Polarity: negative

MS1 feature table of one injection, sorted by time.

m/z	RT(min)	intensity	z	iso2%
107.908	10.75	4.1e0	-	-
137.006	10.76	4.1e1	-	-
134.887	10.76	3.5e1	-	-
117.926	10.76	1.9e1	-	-
163.854	10.76	1.2e1	-	-
135.900	10.76	8.1e0	-	-
159.867	10.76	1.5e1	-	-
316.723	10.76	1.0e1	-	-
219.855	10.76	4.5e0	-	-
161.858	10.77	2.1e1	-	-
118.990	10.77	9.7e0	-	-
177.846	10.78	1.4e1	-	-
171.834	10.78	4.2e0	-	-
174.827	10.79	2.9e1	-	-
102.944	10.80	2.0e1	-	-
129.874	10.80	4.1e0	-	-
216.854	10.81	5.7e0	-	-
114.933	10.82	1.1e1	-	-
168.987	10.82	5.1e0	-	-
126.876	10.83	8.1e0	-	-
241.799	10.83	7.1e0	-	-
170.830	10.84	5.9e1	-	-
141.869	10.84	2.2e1	-	-
176.829	10.84	7.7e0	-	-
312.753	10.84	5.1e0	-	-
314.744	10.85	8.7e0	-	-
485.275	10.86	1.5e1	-	-
146.941	10.86	8.1e0	-	-
122.897	10.86	8.1e0	-	-
160.841	10.87	5.5e1	-	-
134.890	10.87	2.9e1	-	-
207.831	10.90	9.1e0	-	-
158.850	10.90	5.1e0	-	-
180.875	10.91	8.1e0	-	-
115.919	10.93	4.8e1	-	-
102.946	10.93	2.2e1	-	-
179.841	10.93	1.6e1	-	-
163.864	10.93	1.1e1	-	-
162.977	10.93	8.0e0	-	-
125.872	10.95	4.3e1	-	-
162.970	10.95	5.1e0	-	-
127.865	10.96	2.1e1	-	-
265.151	10.97	2.0e1	-	-
134.893	10.97	2.0e1	-	-
122.893	10.98	1.1e1	-	-
164.835	10.98	1.9e1	-	-
134.989	10.98	7.1e0	-	-
170.834	10.99	5.0e1	-	-
112.984	10.99	6.1e0	-	-
125.928	10.99	6.1e0	-	-
174.828	11.03	2.4e1	-	-
177.845	11.04	9.1e0	-	-
141.864	11.05	1.8e1	-	-
118.925	11.05	6.1e0	-	-
100.932	11.06	1.6e1	-	-
115.918	11.07	4.3e1	-	-
168.836	11.07	3.9e1	-	-
114.933	11.08	1.4e1	-	-
405.269	11.08	1.1e1	-	-
241.797	11.08	7.1e0	-	-
143.869	11.09	1.1e1	-	-
178.978	11.10	1.0e1	-	-
117.929	11.12	1.9e1	-	-
127.865	11.13	2.1e1	-	-
485.274	11.13	1.4e1	-	-
164.836	11.14	2.0e1	-	-
162.983	11.15	1.0e1	-	-
129.868	11.15	8.1e0	-	-
205.835	11.16	7.1e0	-	-
135.891	11.18	8.1e0	-	-
134.985	11.19	1.0e1	-	-
102.944	11.20	1.2e1	-	-
146.931	11.20	1.0e1	-	-
118.995	11.20	7.1e0	-	-
324.739	11.20	6.1e0	-	-
122.890	11.20	9.1e0	-	-
151.868	11.20	7.1e0	-	-
168.831	11.22	3.9e1	-	-
157.859	11.22	7.1e0	-	-
314.725	11.24	1.1e1	-	-
208.820	11.24	6.1e0	-	-
162.837	11.26	5.6e1	-	-
164.837	11.26	2.2e1	-	-
102.948	11.26	1.7e1	-	-
153.873	11.26	5.1e0	-	-
137.008	11.26	3.6e1	-	-
188.838	11.26	7.1e0	-	-
153.867	11.27	1.0e1	-	-
129.864	11.27	7.9e0	-	-
120.897	11.27	5.1e0	-	-
115.919	11.28	5.0e1	-	-
183.013	11.29	1.4e1	-	-
137.006	11.30	3.0e1	-	-
174.828	11.30	2.9e1	-	-
134.987	11.30	7.1e0	-	-
117.928	11.31	2.1e1	-	-
177.852	11.31	8.1e0	-	-
485.269	11.31	1.8e1	-	-
143.864	11.32	1.2e1	-	-
117.925	11.33	1.9e1	-	-
265.149	11.35	3.9e1	-	-
141.869	11.37	1.3e1	-	-
172.830	11.38	5.6e1	-	-
178.830	11.38	5.1e0	-	-
126.875	11.39	7.1e0	-	-
178.975	11.39	6.4e0	-	-
123.900	11.39	4.1e0	-	-
316.725	11.40	1.3e1	-	-
114.934	11.40	1.2e1	-	-
486.284	11.40	6.1e0	-	-
265.146	11.41	4.3e1	-	-
127.870	11.42	2.8e1	-	-
100.930	11.42	2.2e1	-	-
129.872	11.42	7.1e0	-	-
135.902	11.42	6.1e0	-	-
297.738	11.42	6.1e0	-	-
117.923	11.43	2.2e1	-	-
206.974	11.43	1.2e1	-	-
160.839	11.44	5.4e1	-	-
141.865	11.45	1.3e1	-	-
199.805	11.46	4.7e1	-	-
134.893	11.46	2.7e1	-	-
162.981	11.47	1.4e1	-	-
162.839	11.48	5.8e1	-	-
145.926	11.48	9.1e0	-	-
174.830	11.48	2.8e1	-	-
182.854	11.49	9.1e0	-	-
199.800	11.50	3.6e1	-	-
205.840	11.51	6.1e0	-	-
117.920	11.52	1.3e1	-	-
153.873	11.52	1.0e1	-	-
201.793	11.52	8.1e0	-	-
183.009	11.53	1.5e1	-	-
179.840	11.53	8.8e0	-	-
137.007	11.53	3.3e1	-	-
115.917	11.54	4.5e1	-	-
297.150	11.54	9.1e0	-	-
199.803	11.55	4.1e1	-	-
102.946	11.55	1.5e1	-	-
134.985	11.55	1.2e1	-	-
176.833	11.56	1.2e1	-	-
339.198	11.56	7.1e0	-	-
265.143	11.57	4.2e1	-	-
206.827	11.57	7.1e0	-	-
178.977	11.57	5.1e0	-	-
129.868	11.58	7.1e0	-	-
122.894	11.59	6.1e0	-	-
314.730	11.60	1.4e1	-	-
164.833	11.61	1.7e1	-	-
159.864	11.61	1.1e1	-	-
163.863	11.61	9.1e0	-	-
123.902	11.61	5.1e0	-	-
141.867	11.62	1.3e1	-	-
151.874	11.62	6.1e0	-	-
485.274	11.63	1.6e1	-	-
102.950	11.63	1.6e1	-	-
136.887	11.65	2.0e1	-	-
168.835	11.66	5.0e1	-	-
134.891	11.69	2.8e1	-	-
100.932	11.69	2.4e1	-	-
177.838	11.69	6.1e0	-	-
143.865	11.70	1.2e1	-	-
114.933	11.70	9.1e0	-	-
118.907	11.70	5.6e0	-	-
299.730	11.70	5.1e0	-	-
164.836	11.71	1.9e1	-	-
339.204	11.71	6.1e0	-	-
265.142	11.73	5.1e1	-	-
199.799	11.73	3.0e1	-	-
206.975	11.73	1.2e1	-	-
180.855	11.74	1.0e1	-	-
314.724	11.74	9.1e0	-	-
125.873	11.75	3.8e1	-	-
138.869	11.75	1.1e1	-	-
174.827	11.75	3.2e1	-	-
485.277	11.75	2.6e1	-	-
136.873	11.75	2.4e1	-	-
265.147	11.76	4.4e1	-	-
405.267	11.76	1.8e1	-	-
102.946	11.76	1.7e1	-	-
112.975	11.76	5.1e0	-	-
114.937	11.77	9.1e0	-	-
162.837	11.79	4.9e1	-	-
153.870	11.79	8.1e0	-	-
117.928	11.81	1.9e1	-	-
195.808	11.82	5.5e1	-	-
101.942	11.82	4.1e0	-	-
199.801	11.83	4.5e1	-	-
136.880	11.83	2.0e1	-	-
163.858	11.83	1.0e1	-	-
314.734	11.83	9.0e0	-	-
143.858	11.84	7.1e0	-	-
118.998	11.84	6.1e0	-	-
159.860	11.85	1.2e1	-	-
171.832	11.85	6.2e0	-	-
134.886	11.86	3.3e1	-	-
103.914	11.86	7.1e0	-	-
279.164	11.86	5.1e0	-	-
127.869	11.87	2.0e1	-	-
182.859	11.88	8.1e0	-	-
